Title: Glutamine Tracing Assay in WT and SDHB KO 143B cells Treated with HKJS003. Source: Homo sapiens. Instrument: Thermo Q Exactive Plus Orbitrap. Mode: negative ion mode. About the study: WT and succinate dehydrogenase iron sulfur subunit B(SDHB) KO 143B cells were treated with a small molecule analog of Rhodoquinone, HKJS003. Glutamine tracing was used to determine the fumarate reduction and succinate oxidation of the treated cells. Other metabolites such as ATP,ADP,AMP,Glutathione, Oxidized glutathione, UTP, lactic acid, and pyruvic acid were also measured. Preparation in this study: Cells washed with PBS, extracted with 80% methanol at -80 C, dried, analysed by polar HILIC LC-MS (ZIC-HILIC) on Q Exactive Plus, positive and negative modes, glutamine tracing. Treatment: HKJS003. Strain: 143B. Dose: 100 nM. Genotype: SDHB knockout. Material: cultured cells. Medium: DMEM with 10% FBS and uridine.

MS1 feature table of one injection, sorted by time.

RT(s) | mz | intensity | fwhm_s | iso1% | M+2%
671 | 339.010 | 6.1e4 | 16 | - | -
671 | 607.062 | 5.8e4 | 13 | - | -
673 | 176.935 | 1.3e5 | 78 | - | -
673 | 504.945 | 8.9e4 | 21 | - | -
673 | 125.023 | 7.7e4 | 74 | - | -
673 | 352.850 | 6.2e4 | 13 | - | -
674 | 254.913 | 1.3e5 | 51 | - | -
674 | 605.069 | 5.3e4 | 15 | 33 | -
676 | 251.968 | 1.3e5 | 15 | 21 | -
676 | 101.034 | 5.3e4 | 44 | - | -
676 | 99.044 | 5.2e4 | 6 | - | -
676 | 481.978 | 2.5e5 | 16 | - | -
677 | 94.003 | 1.3e5 | 7 | - | -
677 | 162.030 | 7.6e4 | 25 | - | -
677 | 104.024 | 7.0e4 | 9 | - | -
677 | 185.046 | 5.8e4 | 6 | - | -
677 | 123.030 | 5.8e4 | 6 | - | -
677 | 143.034 | 5.0e4 | 15 | - | -
677 | 99.008 | 5.0e4 | 10 | - | -
679 | 117.020 | 1.5e5 | 7 | - | -
679 | 120.019 | 1.4e5 | 23 | - | -
679 | 76.003 | 9.9e4 | 7 | - | -
679 | 203.057 | 9.2e4 | 7 | - | -
679 | 169.051 | 7.8e4 | 12 | - | -
679 | 137.046 | 7.2e4 | 12 | - | -
679 | 115.014 | 7.2e4 | 12 | - | -
679 | 219.088 | 6.1e4 | 22 | - | -
679 | 369.000 | 3.1e5 | 19 | - | -
682 | 176.018 | 5.4e4 | 13 | - | -
683 | 133.032 | 5.3e4 | 13 | - | -
683 | 150.001 | 5.0e4 | 28 | - | -
684 | 131.082 | 3.3e5 | 17 | - | -
684 | 158.035 | 8.7e4 | 12 | - | -
684 | 135.019 | 6.9e4 | 25 | - | -
684 | 148.062 | 5.9e4 | 17 | - | -
684 | 177.041 | 5.9e4 | 22 | - | -
686 | 178.025 | 3.0e5 | 15 | - | -
686 | 99.044 | 6.0e4 | 71 | - | -
686 | 160.014 | 5.2e4 | 12 | - | -
687 | 300.011 | 7.0e4 | 19 | - | -
687 | 198.917 | 5.1e4 | 29 | - | -
687 | 169.086 | 5.0e4 | 17 | - | -
689 | 117.018 | 2.0e5 | 16 | - | -
690 | 174.946 | 2.5e5 | 122 | - | -
690 | 199.073 | 8.9e4 | 22 | - | -
690 | 107.037 | 7.0e4 | 6 | - | -
690 | 399.010 | 7.0e4 | 16 | - | -
690 | 277.106 | 5.8e4 | 42 | - | -
690 | 176.082 | 5.7e4 | 20 | - | -
690 | 155.035 | 5.7e4 | 19 | - | -
692 | 87.039 | 7.5e4 | 31 | - | -
692 | 158.035 | 6.8e4 | 13 | - | -
693 | 422.088 | 1.6e5 | 10 | 18 | -
695 | 343.066 | 2.2e5 | 37 | - | -
696 | 143.915 | 1.5e5 | 81 | - | -
696 | 213.149 | 5.6e4 | 117 | - | -
697 | 338.049 | 1.9e5 | 39 | 6 | -
697 | 344.062 | 1.3e5 | 38 | - | -
697 | 170.996 | 8.2e4 | 123 | - | -
697 | 252.924 | 6.6e4 | 70 | - | -
699 | 371.018 | 1.0e5 | 32 | - | -
699 | 378.030 | 5.0e4 | 36 | - | -
700 | 376.035 | 3.6e5 | 36 | - | -
700 | 304.061 | 5.3e4 | 25 | - | -
702 | 136.051 | 4.7e5 | 6 | - | -
702 | 377.033 | 1.0e5 | 36 | - | -
702 | 408.007 | 9.5e4 | 38 | 39 | -
702 | 136.990 | 7.8e4 | 113 | - | -
702 | 196.928 | 5.7e4 | 35 | - | -
703 | 372.016 | 6.8e4 | 34 | - | -
703 | 253.040 | 5.8e4 | 22 | - | -
705 | 401.993 | 1.2e5 | 35 | - | -
705 | 95.915 | 1.1e5 | 23 | - | -
705 | 150.001 | 5.0e4 | 10 | - | -
706 | 309.958 | 6.9e4 | 16 | - | -
706 | 182.046 | 6.8e4 | 10 | - | -
706 | 209.050 | 5.4e4 | 20 | - | -
706 | 220.084 | 5.3e4 | 5 | - | -
706 | 188.093 | 5.3e4 | 10 | - | -
708 | 117.020 | 1.7e5 | 6 | - | -
708 | 118.950 | 1.2e5 | 83 | - | -
708 | 142.040 | 1.0e5 | 10 | - | -
708 | 123.030 | 7.9e4 | 16 | - | -
708 | 219.088 | 7.6e4 | 17 | - | -
708 | 172.070 | 6.6e4 | 6 | - | -
708 | 79.029 | 6.6e4 | 10 | - | -
708 | 143.035 | 6.2e4 | 23 | - | -
708 | 96.044 | 5.0e4 | 7 | - | -
708 | 158.054 | 5.0e4 | 9 | - | -
709 | 407.010 | 1.5e5 | 39 | - | -
709 | 159.893 | 6.3e4 | 39 | - | -
709 | 118.932 | 5.2e4 | 22 | - | -
709 | 156.894 | 5.1e4 | 48 | - | -
713 | 74.992 | 1.4e5 | 129 | - | -
713 | 601.011 | 8.3e4 | 13 | - | -
713 | 201.089 | 6.1e4 | 6 | - | -
714 | 581.033 | 6.4e4 | 13 | 19 | 17
715 | 143.036 | 8.4e4 | 7 | - | -
715 | 182.046 | 7.7e4 | 22 | - | -
715 | 189.041 | 7.2e4 | 13 | - | -
